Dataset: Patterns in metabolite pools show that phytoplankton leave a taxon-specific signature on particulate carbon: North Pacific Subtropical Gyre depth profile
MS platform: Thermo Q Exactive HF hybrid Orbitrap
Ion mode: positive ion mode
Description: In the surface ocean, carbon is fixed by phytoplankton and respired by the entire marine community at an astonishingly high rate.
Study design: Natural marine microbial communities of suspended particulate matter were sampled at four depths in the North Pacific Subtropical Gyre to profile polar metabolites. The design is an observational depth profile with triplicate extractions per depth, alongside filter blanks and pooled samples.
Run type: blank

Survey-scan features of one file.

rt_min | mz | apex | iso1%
0.66 | 396.790 | 7.2e5 | -
0.66 | 632.662 | 6.5e5 | -
0.66 | 185.115 | 1.1e7 | 8
0.66 | 274.881 | 9.7e6 | -
0.66 | 400.828 | 7.4e6 | 3
0.66 | 332.840 | 7.3e6 | -
0.66 | 276.879 | 6.7e6 | -
0.66 | 334.837 | 6.7e6 | 2
0.66 | 460.783 | 5.1e6 | -
0.66 | 458.786 | 4.0e6 | -
0.66 | 528.771 | 4.0e6 | -
0.66 | 148.935 | 3.9e6 | -
0.66 | 518.742 | 3.6e6 | -
0.66 | 526.774 | 2.9e6 | -
0.66 | 586.730 | 2.9e6 | -
0.66 | 404.822 | 2.5e6 | -
0.66 | 596.758 | 2.5e6 | -
0.66 | 520.739 | 2.4e6 | -
0.66 | 462.780 | 2.4e6 | -
0.66 | 654.717 | 2.1e6 | -
0.66 | 594.762 | 2.0e6 | -
0.66 | 584.733 | 1.8e6 | -
0.66 | 644.688 | 1.8e6 | -
0.66 | 588.727 | 1.7e6 | -
0.66 | 530.768 | 1.7e6 | -
0.66 | 646.685 | 1.5e6 | -
0.66 | 722.705 | 1.4e6 | -
0.66 | 712.676 | 1.4e6 | -
0.66 | 714.673 | 1.4e6 | -
0.66 | 150.932 | 1.3e6 | -
0.66 | 652.720 | 1.2e6 | -
0.66 | 656.714 | 1.2e6 | -
0.66 | 704.644 | 1.2e6 | -
0.66 | 598.755 | 1.2e6 | -
0.66 | 780.663 | 1.2e6 | -
0.66 | 770.634 | 1.2e6 | -
0.66 | 772.631 | 1.2e6 | -
0.66 | 278.876 | 9.5e5 | -
0.66 | 642.691 | 9.5e5 | -
0.66 | 724.702 | 9.2e5 | -
0.66 | 720.707 | 8.9e5 | -
0.66 | 710.678 | 7.7e5 | -
0.66 | 522.736 | 7.3e5 | -
0.66 | 830.590 | 6.9e5 | -
0.66 | 706.641 | 6.6e5 | -
0.66 | 838.622 | 6.4e5 | -
0.67 | 216.923 | 4.3e7 | 2
0.67 | 342.869 | 9.3e6 | 3
0.67 | 410.856 | 8.9e6 | 5
0.67 | 468.815 | 4.8e6 | -
0.67 | 470.812 | 4.4e6 | -
0.67 | 536.803 | 3.2e6 | -
0.67 | 538.800 | 3.1e6 | -
0.67 | 604.790 | 2.6e6 | -
0.67 | 606.787 | 2.6e6 | -
0.67 | 664.746 | 1.9e6 | -
0.67 | 662.749 | 1.4e6 | -
0.67 | 472.809 | 1.2e6 | -
0.67 | 732.733 | 1.2e6 | -
0.67 | 730.736 | 1.0e6 | -
0.67 | 540.797 | 9.4e5 | -
0.67 | 346.863 | 9.1e5 | -
0.67 | 414.851 | 8.9e5 | -
0.67 | 608.784 | 8.5e5 | -
0.67 | 666.743 | 7.1e5 | -
0.67 | 352.898 | 1.6e7 | 5
0.67 | 284.910 | 9.2e6 | 4
0.67 | 478.844 | 6.0e6 | -
0.67 | 546.832 | 5.6e6 | 6
0.67 | 614.819 | 4.6e6 | -
0.67 | 480.841 | 3.9e6 | -
0.67 | 682.807 | 3.5e6 | -
0.67 | 616.816 | 3.1e6 | -
0.67 | 674.775 | 2.1e6 | -
0.67 | 672.778 | 2.0e6 | -
0.67 | 684.804 | 2.0e6 | -
0.67 | 740.765 | 1.7e6 | -
0.67 | 742.762 | 1.6e6 | -
0.67 | 810.750 | 1.3e6 | -
0.67 | 808.753 | 1.2e6 | -
0.67 | 137.038 | 8.4e5 | -
0.68 | 420.885 | 1.5e7 | 5
0.68 | 488.873 | 1.2e7 | 7
0.68 | 556.860 | 1.1e7 | 7
0.68 | 624.848 | 8.9e6 | 12
0.68 | 750.794 | 2.6e6 | -
0.68 | 818.782 | 1.9e6 | -
0.68 | 752.791 | 1.8e6 | -
0.68 | 820.779 | 1.3e6 | -
0.68 | 886.769 | 9.4e5 | -
0.68 | 590.854 | 8.6e5 | -
0.68 | 369.888 | 7.8e5 | -
0.68 | 692.835 | 6.9e6 | 15
0.68 | 760.823 | 5.1e6 | 19
0.68 | 828.810 | 3.5e6 | 20
0.68 | 896.798 | 1.4e6 | -
0.68 | 726.829 | 1.1e6 | -
0.68 | 658.842 | 1.1e6 | 66
0.68 | 794.817 | 9.1e5 | 76
0.68 | 505.863 | 8.9e5 | -
